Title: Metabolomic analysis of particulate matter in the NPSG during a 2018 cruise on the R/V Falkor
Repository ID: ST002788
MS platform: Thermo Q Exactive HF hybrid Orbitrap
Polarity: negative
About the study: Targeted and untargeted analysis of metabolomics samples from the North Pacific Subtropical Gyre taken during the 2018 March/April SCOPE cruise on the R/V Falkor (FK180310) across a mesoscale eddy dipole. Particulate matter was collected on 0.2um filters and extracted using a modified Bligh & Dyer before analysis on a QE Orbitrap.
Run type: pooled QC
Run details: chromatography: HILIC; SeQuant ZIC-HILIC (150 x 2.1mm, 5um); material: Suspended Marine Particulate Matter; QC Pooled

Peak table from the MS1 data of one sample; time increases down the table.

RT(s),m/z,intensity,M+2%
842,152.046,1.2e5,-
842,149.994,1.2e5,-
842,134.071,9.5e4,-
843,166.054,1.2e5,-
843,103.003,9.4e4,-
843,60.870,5.3e5,-
843,80.916,2.2e5,-
843,61.027,2.0e5,-
843,108.056,8.9e4,-
844,189.078,1.9e5,-
844,94.004,9.7e4,-
845,68.013,6.1e5,-
845,66.009,5.4e5,-
845,65.013,4.5e5,-
845,111.055,1.9e5,-
845,99.019,1.8e5,-
845,116.024,1.6e5,-
845,134.960,1.3e5,-
846,60.957,2.3e5,-
846,61.009,1.4e5,-
846,157.015,1.2e5,-
847,76.969,3.4e5,-
847,114.935,3.1e5,-
847,121.028,1.9e5,-
847,336.835,8.0e4,-
849,61.005,1.3e5,-
849,185.082,1.2e5,-
850,175.062,3.4e5,-
850,191.057,1.2e5,-
851,119.060,8.2e4,-
851,97.065,7.7e4,-
852,131.035,5.4e5,-
852,157.051,4.0e5,-
852,133.040,1.8e5,-
852,160.051,1.7e5,-
852,216.089,1.7e5,-
852,213.089,1.5e5,-
852,150.030,1.4e5,-
852,110.043,1.2e5,-
852,191.093,1.1e5,-
853,133.051,3.8e5,-
853,119.024,2.0e5,-
853,172.062,1.9e5,-
853,161.046,1.7e5,-
853,243.124,1.0e5,-
853,135.055,9.4e4,-
853,138.030,8.5e4,-
854,123.901,3.7e5,-
854,143.070,9.7e4,-
855,61.002,2.7e5,-
855,149.046,1.9e5,-
855,190.073,1.3e5,-
855,171.102,6.9e4,-
855,92.959,2.6e5,-
855,96.911,1.6e5,-
855,227.310,1.5e5,-
855,187.097,1.2e5,-
858,120.056,5.3e5,-
858,148.051,5.1e5,-
858,90.009,3.5e5,-
858,69.008,1.7e5,-
858,101.034,1.2e5,-
858,120.019,6.9e4,-
859,134.035,5.9e5,-
859,136.051,5.9e5,-
859,163.062,4.6e5,-
859,82.040,4.3e5,-
859,123.055,4.2e5,-
859,65.997,4.0e5,-
859,86.024,3.9e5,-
859,81.045,3.9e5,-
859,125.035,3.5e5,-
859,108.019,3.4e5,-
859,110.035,3.4e5,-
859,97.040,2.9e5,-
859,138.066,2.6e5,-
859,99.019,2.2e5,-
859,114.019,2.1e5,-
859,75.008,1.9e5,-
859,166.061,1.4e5,-
859,152.046,1.4e5,-
859,134.071,1.2e5,-
859,110.024,1.0e5,-
860,129.091,1.1e5,-
860,87.019,1.0e5,-
861,61.027,2.0e5,-
861,252.921,1.6e5,-
861,150.030,9.0e4,-
862,60.975,2.2e5,-
862,61.009,2.0e5,-
862,61.009,1.5e5,-
863,198.078,1.8e5,-
863,108.039,8.1e4,-
864,121.051,4.7e5,-
864,171.067,3.7e5,-
864,144.056,2.3e5,-
864,146.071,2.0e5,-
864,240.871,1.2e5,-
864,228.089,1.1e5,-
864,174.067,9.2e4,-
864,213.073,9.0e4,-
864,243.124,8.2e4,-
865,105.045,5.0e5,-
865,130.040,4.0e5,-
865,118.040,3.6e5,-
865,61.027,2.5e5,-
865,119.060,1.0e5,-
866,111.019,1.7e5,-
866,155.071,7.6e4,-
867,89.023,9.6e4,-
868,111.044,7.3e4,-
869,194.930,3.6e5,-
869,60.974,1.7e5,-
869,143.070,1.1e5,-
870,96.911,1.1e5,-
872,61.002,5.0e5,-
872,171.102,8.3e4,-
873,118.040,6.1e5,-
873,120.056,5.6e5,-
873,187.062,2.9e5,-
873,173.082,1.8e5,-
873,219.087,8.5e4,-
874,171.138,1.1e5,-
875,289.129,8.5e4,-
876,61.036,2.1e5,-
878,60.974,1.6e5,-
878,254.918,8.5e4,-
879,60.957,2.1e5,-
879,61.998,1.8e5,-
879,147.029,7.6e4,-
880,60.967,4.8e5,-
881,65.013,3.3e5,-
881,60.978,1.2e5,-
882,191.975,1.4e5,-
882,96.976,8.9e4,-
883,116.024,1.5e5,-
883,149.046,1.5e5,-
883,213.149,1.4e5,-
883,134.071,1.2e5,-
883,100.039,8.6e4,-
884,61.027,2.7e5,-
885,118.040,5.3e5,-
885,130.040,4.6e5,-
885,157.051,4.1e5,-
885,90.009,2.9e5,-
885,187.062,2.0e5,-
885,202.073,1.3e5,-
885,96.056,1.3e5,-
885,216.089,1.2e5,-
885,200.094,1.1e5,-
886,122.035,4.2e5,-
886,146.071,1.6e5,-
887,60.957,2.8e5,-
887,227.309,1.5e5,-
888,61.009,1.5e5,-
889,186.078,2.6e5,-
889,133.040,1.7e5,-
889,129.091,1.3e5,-
890,163.062,4.6e5,-
890,171.067,4.2e5,-
890,116.927,4.0e5,-
890,147.067,2.6e5,-
890,198.078,1.4e5,-
890,164.046,1.3e5,-
890,191.057,1.3e5,-
890,127.050,1.2e5,-
890,82.029,6.2e5,-
890,136.051,5.9e5,-
890,82.040,5.3e5,-
890,81.045,4.2e5,-
890,107.024,3.5e5,-
890,95.024,3.1e5,-
890,110.035,2.8e5,-
890,124.051,2.7e5,-
890,121.040,2.6e5,-
890,125.035,2.5e5,-
890,114.019,1.8e5,-
890,137.035,1.8e5,-
890,97.040,1.6e5,-
890,94.913,1.5e5,-
890,135.055,1.1e5,-
890,152.046,1.1e5,-
891,114.935,3.2e5,-
891,99.019,1.9e5,-
891,219.087,8.1e4,-
893,143.107,1.9e5,-
893,60.979,1.5e5,-
893,100.039,1.3e5,-
893,84.008,1.3e5,-
893,150.030,1.1e5,-
893,164.082,9.3e4,-
893,158.007,9.1e4,-
894,117.018,1.3e5,-
894,165.077,1.1e5,-
894,156.942,8.0e4,-
896,173.082,1.5e5,-
896,89.023,1.0e5,-
896,155.070,8.2e4,-
897,96.008,1.1e5,-
897,196.928,8.9e4,-
898,61.002,4.9e5,-
899,60.870,5.7e5,-
899,150.066,4.0e5,-
899,66.009,3.8e5,-
899,65.997,3.6e5,-
899,111.055,2.4e5,-
899,61.036,1.8e5,-
899,166.061,1.8e5,-
899,152.046,1.5e5,-
899,96.056,1.4e5,-
899,213.089,6.5e4,-
900,201.077,1.2e5,-
901,60.974,1.6e5,-
902,61.005,1.4e5,-
904,96.911,1.2e5,-
904,89.013,1.1e5,-
906,144.056,1.8e5,-
906,133.059,8.0e4,-
908,60.870,5.8e5,-
909,96.976,1.0e5,-
909,213.149,1.0e5,-
909,213.073,9.4e4,-
910,243.124,1.2e5,-
910,119.024,8.7e4,-
911,60.973,1.1e5,-
912,289.130,1.2e5,-
913,61.009,2.0e5,-
913,97.040,1.7e5,-
913,114.935,3.1e5,-
913,348.870,1.5e5,-
915,115.039,1.6e5,-
916,60.967,4.9e5,-
916,210.908,1.1e5,-
917,135.055,1.2e5,-
917,89.023,1.1e5,-
918,107.037,9.9e4,-
918,161.046,9.7e4,-
919,133.984,4.3e5,-
920,143.070,1.0e5,-
921,202.073,1.5e5,-
921,185.082,1.5e5,-
921,166.061,1.4e5,-
921,134.071,1.2e5,-
922,61.036,2.3e5,-
922,155.999,1.4e5,-
923,65.013,4.2e5,-
923,60.870,4.0e5,-
923,85.028,1.5e5,-
923,195.931,9.7e4,-
923,60.974,1.7e5,-
923,96.911,1.5e5,-
923,227.305,1.5e5,-
925,157.051,4.3e5,-
925,90.009,3.3e5,-
925,164.082,7.7e4,-
926,74.024,1.8e5,-
926,164.046,1.3e5,-
926,100.039,1.2e5,-
926,96.976,1.1e5,-
926,149.994,7.4e4,-
928,84.008,1.1e5,-
929,156.942,1.2e5,-
931,92.024,5.7e5,-
931,122.035,5.6e5,-
931,163.062,5.6e5,-
931,121.051,5.2e5,-
931,118.040,5.1e5,-
931,134.035,5.0e5,-
931,159.067,4.3e5,-
931,175.062,3.9e5,-
931,147.067,3.2e5,-
931,187.062,2.9e5,-
931,177.077,2.8e5,-
931,160.051,2.3e5,-
931,173.082,2.0e5,-
931,198.078,1.8e5,-
931,111.019,1.5e5,-
931,216.089,1.5e5,-
931,190.073,1.3e5,-
931,94.913,1.2e5,-
932,98.966,2.3e5,-
932,227.308,1.7e5,-
932,215.092,1.7e5,-
932,150.958,8.8e4,-
933,219.087,1.1e5,-
934,61.004,1.8e5,-
934,243.124,8.6e4,-
935,156.056,8.2e4,-
936,60.870,5.7e5,-
936,61.009,1.6e5,-
936,96.976,8.6e4,-
937,149.046,2.0e5,-
937,113.035,1.5e5,-
938,93.008,2.5e5,-
938,116.024,1.5e5,-
938,134.960,1.3e5,-
938,89.013,1.2e5,-
938,139.050,8.5e4,-
939,146.035,2.0e5,-
939,60.974,2.0e5,-
939,119.024,1.9e5,-
939,160.051,1.7e5,-
939,133.040,1.7e5,-
939,172.062,1.6e5,-
939,185.082,1.3e5,-
939,179.057,1.0e5,-
939,108.039,9.4e4,-
941,61.027,2.6e5,-
941,95.979,1.9e5,-
941,161.046,1.5e5,-
941,203.092,1.5e5,-
941,85.028,1.2e5,-
941,157.015,1.1e5,-
941,225.089,8.5e4,-
941,128.034,7.4e4,-
942,61.001,6.1e5,-
942,101.023,1.6e5,-
942,171.138,1.0e5,-
944,209.009,1.9e5,-
944,194.905,1.9e5,-
944,60.974,1.7e5,-
945,166.054,1.4e5,-
945,65.013,5.5e5,-
945,122.035,4.4e5,-
945,110.035,2.6e5,-
945,125.035,2.3e5,-
945,165.019,1.3e5,-
945,215.093,1.1e5,-
946,134.894,1.2e5,-
946,99.925,9.0e4,-
947,98.966,2.4e5,-
947,189.078,2.1e5,-
947,144.056,2.0e5,-
947,96.911,1.6e5,-
948,61.009,2.0e5,-
950,82.029,5.9e5,-
950,61.010,2.1e5,-
950,201.077,1.6e5,-
950,137.035,1.5e5,-
951,117.928,1.6e5,-
952,61.027,2.7e5,-
952,129.091,1.2e5,-
953,98.966,3.1e5,-
953,259.119,1.6e5,-
954,213.149,1.1e5,-
954,97.065,1.0e5,-
955,61.005,1.5e5,-
956,166.054,1.2e5,-
956,61.036,2.0e5,-
957,60.974,1.7e5,-
958,198.078,1.0e5,-
958,176.932,9.8e4,-
958,256.947,9.7e4,-
958,135.055,8.6e4,-
960,121.028,1.6e5,-
960,215.092,1.4e5,-
961,61.027,2.6e5,-
961,116.024,1.6e5,-
961,146.071,1.5e5,-
961,157.015,1.3e5,-
961,173.082,1.2e5,-
962,185.082,8.9e4,-
963,114.935,3.7e5,-
964,277.130,2.0e5,-
964,227.305,1.8e5,-
964,289.129,1.0e5,-
965,138.937,1.2e5,-
966,98.966,2.5e5,-
966,115.039,1.8e5,-
966,61.010,1.7e5,-
966,156.942,1.2e5,-
967,60.870,6.2e5,-
967,127.050,9.6e4,-
967,216.089,9.0e4,-
967,348.870,1.7e5,-
967,166.054,1.1e5,-
968,256.947,1.1e5,-
969,96.911,1.2e5,-
969,119.024,7.4e4,-
970,61.017,4.4e5,-
970,61.036,1.9e5,-
970,127.039,1.2e5,-
971,172.062,1.3e5,-
972,60.957,2.5e5,-
972,94.913,8.4e4,-
974,89.023,9.3e4,-
975,61.027,2.6e5,-
975,161.081,1.7e5,-
976,60.974,1.8e5,-
977,171.067,6.1e5,-
977,175.062,6.1e5,-
977,159.067,5.8e5,-
977,95.024,5.7e5,-
977,133.051,5.7e5,-
977,65.997,5.6e5,-
977,150.066,5.5e5,-
977,108.019,5.4e5,-
977,124.051,5.4e5,-
977,121.040,5.3e5,-
977,123.055,5.3e5,-
